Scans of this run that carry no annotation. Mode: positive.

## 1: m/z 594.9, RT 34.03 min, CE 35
433.0: 999; 287.2: 324;
449.0: 20

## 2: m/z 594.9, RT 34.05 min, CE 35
433.0: 999; 287.1: 301;
449.0: 20

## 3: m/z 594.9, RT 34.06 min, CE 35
433.0: 999; 287.1: 288;
449.1: 27; 434.1: 16

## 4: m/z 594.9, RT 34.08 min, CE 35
433.0: 999; 287.2: 333;
449.1: 23

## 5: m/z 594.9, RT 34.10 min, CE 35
433.0: 999; 287.1: 310;
449.1: 20

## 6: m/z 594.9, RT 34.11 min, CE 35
433.0: 999; 287.1: 287;
449.0: 20

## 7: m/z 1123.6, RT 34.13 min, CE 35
1065.7: 999; 1066.6: 615;
1105.6: 239; 1067.7: 206;
1106.7: 143; 994.6: 85;
1107.6: 56; 995.6: 49;
1095.6: 37; 1037.6: 34;
863.5: 28; 1038.6: 21;
1061.6: 19; 996.7: 19;
1096.8: 18; 898.6: 17;
864.6: 14; 1062.8: 12;
948.6: 12

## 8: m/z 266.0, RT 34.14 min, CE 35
249.0: 999

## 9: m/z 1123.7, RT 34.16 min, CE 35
1065.6: 999; 1066.7: 600;
1105.6: 214; 1067.7: 194;
1106.6: 133; 994.6: 85;
1107.7: 64; 1095.6: 39;
995.6: 37; 1037.6: 27;
1096.8: 22; 898.5: 22;
863.5: 19; 1038.8: 18;
1061.6: 11; 768.5: 11;
948.5: 10; 881.5: 10

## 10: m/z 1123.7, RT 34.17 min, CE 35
1065.6: 999; 1066.7: 674;
1105.6: 258; 1067.7: 209;
1106.7: 160; 994.6: 86;
1107.7: 62; 995.7: 48;
1095.6: 33; 1037.6: 28;
1038.6: 23; 899.4: 20;
1096.7: 19; 863.5: 17;
996.6: 16; 948.5: 16;
864.6: 14; 1062.7: 14;
881.7: 12

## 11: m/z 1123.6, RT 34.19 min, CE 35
1065.6: 999; 1066.6: 535;
1105.7: 221; 1067.6: 184;
1106.7: 134; 994.6: 74;
1107.7: 53; 995.6: 41;
1037.7: 26; 1095.7: 24;
1038.8: 22; 864.5: 20;
863.5: 15; 899.5: 14;
1061.6: 14; 1096.7: 13;
996.6: 13; 949.7: 11

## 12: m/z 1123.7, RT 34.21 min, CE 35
1065.6: 999; 1066.6: 629;
1105.6: 240; 1067.7: 205;
1106.6: 147; 994.6: 87;
1107.7: 53; 1095.6: 44;
995.6: 43; 1038.6: 32;
863.5: 30; 1037.6: 23;
898.5: 19; 1096.7: 18;
1061.7: 14; 899.7: 13;
996.7: 13; 864.6: 12;
1039.7: 11; 948.6: 11

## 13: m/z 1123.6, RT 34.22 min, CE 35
1065.6: 999; 1066.7: 611;
1105.6: 236; 1067.8: 171;
1106.6: 151; 994.6: 73;
1107.7: 54; 1037.7: 40;
1095.5: 36; 995.6: 35;
863.5: 27; 1038.7: 26;
1096.6: 22; 864.5: 18;
996.6: 15; 898.6: 14;
881.7: 14; 1061.7: 13;
948.6: 12

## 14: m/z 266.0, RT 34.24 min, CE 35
249.0: 999

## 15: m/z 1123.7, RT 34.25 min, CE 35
1065.6: 999; 1066.6: 556;
1105.6: 243; 1067.7: 205;
1106.7: 141; 994.5: 80;
1107.7: 44; 1095.5: 40;
995.5: 34; 1037.5: 30;
1038.6: 29; 863.5: 19;
1096.7: 19; 864.6: 17;
898.7: 13; 1061.7: 11;
1062.8: 11; 1097.6: 10

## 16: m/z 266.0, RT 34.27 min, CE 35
249.2: 999

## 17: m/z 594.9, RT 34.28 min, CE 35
449.0: 999; 432.9: 112;
303.2: 72; 287.1: 27

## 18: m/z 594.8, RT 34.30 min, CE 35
449.0: 999; 303.2: 72;
433.1: 61; 287.1: 21

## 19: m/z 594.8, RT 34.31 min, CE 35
449.0: 999; 303.1: 70;
433.2: 45; 287.1: 13

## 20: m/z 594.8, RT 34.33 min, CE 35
449.0: 999; 303.1: 79;
433.0: 33

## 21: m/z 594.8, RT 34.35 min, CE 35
449.0: 999; 303.2: 81;
433.0: 25

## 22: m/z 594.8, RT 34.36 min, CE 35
449.0: 999; 303.2: 81;
433.0: 22

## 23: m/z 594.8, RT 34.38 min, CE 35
449.0: 999; 303.1: 79;
433.1: 24; 287.2: 10

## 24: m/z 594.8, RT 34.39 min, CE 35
449.0: 999; 303.2: 74;
433.1: 24

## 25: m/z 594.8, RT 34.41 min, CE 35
449.0: 999; 303.1: 71;
433.0: 29

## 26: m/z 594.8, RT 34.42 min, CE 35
449.0: 999; 303.2: 73;
433.1: 33

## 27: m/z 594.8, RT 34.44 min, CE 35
449.0: 999; 303.1: 75;
433.2: 47; 287.1: 12

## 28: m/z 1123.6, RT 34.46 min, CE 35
1065.6: 999; 1066.6: 587;
1105.6: 206; 1067.7: 190;
1106.6: 141; 994.6: 71;
1107.6: 54; 995.6: 39;
1038.6: 33; 1095.6: 32;
1037.7: 28; 863.6: 20;
1096.6: 18; 898.4: 13;
1061.6: 12; 996.6: 11;
864.5: 11; 1062.8: 10

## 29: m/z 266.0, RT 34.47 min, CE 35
249.1: 999

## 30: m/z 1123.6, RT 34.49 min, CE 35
1065.6: 999; 1066.6: 586;
1105.6: 218; 1067.7: 180;
1106.6: 148; 994.6: 66;
1107.7: 52; 1095.6: 42;
995.6: 38; 1037.7: 32;
1038.7: 22; 1096.7: 20;
1061.6: 16; 863.5: 15;
864.5: 15; 898.5: 14;
881.3: 13; 948.6: 10

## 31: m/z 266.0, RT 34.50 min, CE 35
249.1: 999

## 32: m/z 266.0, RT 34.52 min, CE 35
249.0: 999; 258.2: 13

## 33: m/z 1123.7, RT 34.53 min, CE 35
1065.6: 999; 1066.6: 623;
1067.8: 236; 1105.6: 231;
1106.6: 116; 994.6: 93;
1107.7: 69; 995.6: 50;
1037.7: 38; 1095.6: 25;
1038.7: 23; 1061.6: 19;
1096.8: 16; 864.4: 15;
996.7: 14; 863.5: 14;
976.6: 11; 966.8: 11

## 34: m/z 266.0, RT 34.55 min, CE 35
249.1: 999; 258.2: 21

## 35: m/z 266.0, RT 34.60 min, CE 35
249.2: 999

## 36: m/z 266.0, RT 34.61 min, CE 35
249.0: 999; 258.2: 11

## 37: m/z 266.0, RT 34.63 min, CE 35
249.0: 999; 258.2: 13

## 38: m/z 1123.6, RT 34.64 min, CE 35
1065.6: 999; 1066.6: 568;
1105.7: 202; 1067.7: 186;
1106.7: 155; 994.6: 69;
1107.7: 42; 995.7: 37;
1037.6: 34; 1095.6: 34;
863.5: 28; 1038.8: 20;
864.5: 18; 996.7: 17;
1096.6: 17; 898.4: 16;
948.6: 16; 881.5: 12;
899.6: 11

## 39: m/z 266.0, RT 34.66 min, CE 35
249.0: 999

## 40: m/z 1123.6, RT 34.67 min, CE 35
1065.6: 999; 1066.6: 520;
1105.6: 220; 1067.6: 194;
1106.6: 151; 994.5: 62;
1107.7: 48; 995.6: 48;
1095.8: 30; 1037.6: 29;
1038.6: 24; 864.6: 17;
863.4: 15; 1096.7: 14;
1062.7: 12; 899.6: 11;
1061.6: 10

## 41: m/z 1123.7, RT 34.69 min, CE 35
1065.6: 999; 1066.6: 591;
1105.6: 240; 1067.6: 208;
1106.6: 146; 994.6: 76;
1107.7: 56; 995.6: 47;
1095.6: 35; 1037.7: 34;
863.5: 23; 1038.6: 21;
898.7: 21; 1096.7: 17;
881.5: 16; 1061.7: 15;
1062.8: 14; 1039.7: 10;
864.3: 10

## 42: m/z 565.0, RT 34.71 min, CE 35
433.0: 999; 287.1: 97;
419.0: 82; 434.0: 79

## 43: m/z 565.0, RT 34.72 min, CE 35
433.0: 999; 287.2: 97;
419.0: 70; 434.0: 39

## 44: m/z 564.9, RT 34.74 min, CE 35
433.0: 999; 287.2: 94;
419.0: 82; 401.2: 13;
434.1: 12

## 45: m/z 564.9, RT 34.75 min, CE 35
433.0: 999; 287.2: 119;
419.1: 63; 434.0: 44;
401.1: 12

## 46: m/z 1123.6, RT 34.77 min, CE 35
1065.6: 999; 1066.6: 619;
1105.6: 237; 1067.7: 195;
1106.6: 130; 994.6: 78;
995.7: 53; 1107.6: 45;
1095.6: 40; 1037.6: 35;
1038.6: 23; 863.4: 23;
1096.7: 22; 898.6: 20;
864.5: 18; 948.6: 16;
996.7: 14; 1097.8: 13;
1061.7: 12; 911.6: 11

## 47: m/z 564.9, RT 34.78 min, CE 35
433.0: 999; 287.1: 106;
419.1: 78; 434.1: 38;
401.2: 12

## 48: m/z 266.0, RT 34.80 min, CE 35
249.1: 999

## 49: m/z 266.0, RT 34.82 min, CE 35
249.0: 999

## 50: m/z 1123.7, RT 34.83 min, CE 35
1065.6: 999; 1066.7: 596;
1105.6: 231; 1067.7: 164;
1106.6: 155; 994.6: 58;
1107.7: 49; 995.6: 48;
1037.7: 36; 1095.6: 30;
863.5: 29; 1038.7: 26;
1096.6: 23; 996.7: 18;
864.6: 17; 1061.7: 16;
1039.8: 11

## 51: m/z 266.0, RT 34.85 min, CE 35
249.0: 999

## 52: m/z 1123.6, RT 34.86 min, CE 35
1065.6: 999; 1066.6: 586;
1105.6: 220; 1106.6: 178;
1067.8: 157; 994.6: 80;
1107.6: 58; 995.7: 46;
1037.6: 41; 1095.6: 36;
1038.7: 25; 1096.7: 25;
863.4: 20; 898.6: 20;
899.6: 13; 1062.7: 12;
996.6: 11

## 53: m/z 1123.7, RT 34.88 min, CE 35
1065.6: 999; 1066.6: 606;
1105.7: 237; 1067.6: 183;
1106.7: 134; 994.5: 83;
1107.7: 45; 995.6: 37;
1095.7: 25; 1037.6: 25;
1038.6: 20; 1096.6: 18;
863.5: 17; 898.6: 15;
864.7: 14; 996.6: 11;
966.5: 11

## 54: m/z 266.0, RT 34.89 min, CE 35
249.1: 999; 234.9: 22;
205.2: 17

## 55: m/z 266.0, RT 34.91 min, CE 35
249.1: 999; 235.0: 34;
205.0: 20

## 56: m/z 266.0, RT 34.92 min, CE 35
249.0: 999; 235.0: 45;
205.1: 31

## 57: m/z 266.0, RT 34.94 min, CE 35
249.1: 999; 235.0: 35;
205.1: 25

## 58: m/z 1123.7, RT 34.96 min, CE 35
1065.6: 999; 1066.6: 624;
1105.6: 237; 1067.6: 218;
1106.7: 121; 994.6: 61;
1107.7: 55; 995.6: 48;
1037.6: 37; 1095.7: 36;
863.4: 28; 1038.6: 27;
948.8: 22; 1096.5: 19;
996.7: 18; 864.5: 17;
881.4: 15; 899.6: 11;
1062.8: 11

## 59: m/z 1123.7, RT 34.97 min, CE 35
1065.6: 999; 1066.6: 711;
1105.7: 240; 1067.7: 201;
1106.7: 149; 994.5: 67;
1107.8: 63; 1095.6: 45;
1037.6: 36; 995.5: 32;
863.4: 24; 1096.6: 24;
1038.6: 20; 864.5: 18;
996.6: 14; 898.6: 12;
1062.8: 12; 949.6: 12;
948.7: 10; 1061.8: 10

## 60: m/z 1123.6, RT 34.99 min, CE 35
1065.6: 999; 1066.6: 627;
1105.7: 236; 1067.7: 166;
1106.7: 133; 994.5: 57;
995.6: 55; 1107.7: 42;
1037.5: 24; 1096.6: 24;
1038.6: 22; 1095.6: 22;
1061.7: 20; 898.7: 16;
996.6: 13; 863.4: 13;
948.6: 11; 881.7: 11;
1097.7: 11; 899.5: 11

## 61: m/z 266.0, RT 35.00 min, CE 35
249.0: 999; 235.0: 36;
205.1: 31

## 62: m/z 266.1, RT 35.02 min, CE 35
249.1: 999; 235.1: 25;
205.1: 17

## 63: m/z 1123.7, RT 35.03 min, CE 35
1065.6: 999; 1066.6: 577;
1105.6: 232; 1067.7: 195;
1106.7: 150; 994.6: 65;
1107.7: 46; 995.6: 40;
1095.6: 36; 1037.6: 26;
1038.7: 23; 1096.6: 22;
863.5: 21; 898.6: 19;
1061.8: 12; 948.6: 12;
864.5: 12; 881.5: 11;
899.6: 11; 996.6: 10

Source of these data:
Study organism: Lotus japonicus
MS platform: LTQ-FT (Thermo Fisher Scientific)
Sample: ecotype: B-129; tissue: stem; organism: Lotus japonicus
Data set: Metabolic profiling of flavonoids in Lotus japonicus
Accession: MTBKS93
